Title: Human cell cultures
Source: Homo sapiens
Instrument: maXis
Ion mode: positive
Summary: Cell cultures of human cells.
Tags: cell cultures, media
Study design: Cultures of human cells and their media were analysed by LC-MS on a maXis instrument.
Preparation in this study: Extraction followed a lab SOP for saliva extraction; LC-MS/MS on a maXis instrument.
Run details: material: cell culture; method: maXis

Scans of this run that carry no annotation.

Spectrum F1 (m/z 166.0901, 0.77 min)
120.0819 999
121.0862 140
103.0552 46
84.9601 32
107.0502 26
125.9907 20

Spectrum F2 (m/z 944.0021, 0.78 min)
943.9941 999
740.2562 327
838.1018 284
596.9500 250
384.0319 215
663.7382 207
585.8895 192
785.2297 192
264.0943 188
659.8915 181
667.9837 150
731.8089 150
820.6584 119
568.9589 115

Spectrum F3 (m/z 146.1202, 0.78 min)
100.1167 999
129.0516 335
146.1191 231
85.0310 210
101.0625 175
130.0501 149

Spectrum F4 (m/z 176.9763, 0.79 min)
128.9536 999
158.9633 999
158.0102 581
125.0222 543
135.9386 543
106.9969 506
158.0358 500
97.9715 424
150.0611 349
148.0439 212
125.0050 175
159.0505 75

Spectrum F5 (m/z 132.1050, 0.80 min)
132.1015 999
86.0963 422
87.1077 137
103.0569 84
113.9580 63
90.9288 60
87.8889 13

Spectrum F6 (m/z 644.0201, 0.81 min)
644.0271 999
518.2111 170
594.9822 164
264.0818 160
579.0992 150
482.0572 148
494.0017 120
350.9655 115
321.0766 111
425.9457 111
322.9065 105
531.0276 97
548.1000 97
583.2740 91

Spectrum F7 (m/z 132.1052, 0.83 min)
132.1043 999
86.0970 483
87.1029 84
108.9626 69

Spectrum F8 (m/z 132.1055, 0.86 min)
132.1030 999
86.0977 248
126.0473 66
91.0589 62
113.9644 40
116.0683 24
87.9442 21
103.0535 11
88.8898 9

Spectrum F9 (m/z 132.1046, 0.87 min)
86.0964 999
132.1024 644
113.9645 80
123.0769 69
103.1389 62
114.9554 46

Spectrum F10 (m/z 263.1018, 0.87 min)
144.0440 999
191.0534 581
232.0750 572
184.0086 527
244.9594 463
121.1089 414
178.0354 409
231.0662 396
190.0742 378
216.0588 342
213.1059 333
155.9686 297
199.1033 288
188.0648 248

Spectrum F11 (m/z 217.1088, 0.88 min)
217.1063 999
141.0887 143
136.9288 142
199.1289 100
199.0737 80
199.9754 74
210.8867 55

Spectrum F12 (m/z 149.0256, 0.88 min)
149.0251 999
103.0510 378
130.9874 330
102.9755 288
133.0297 173
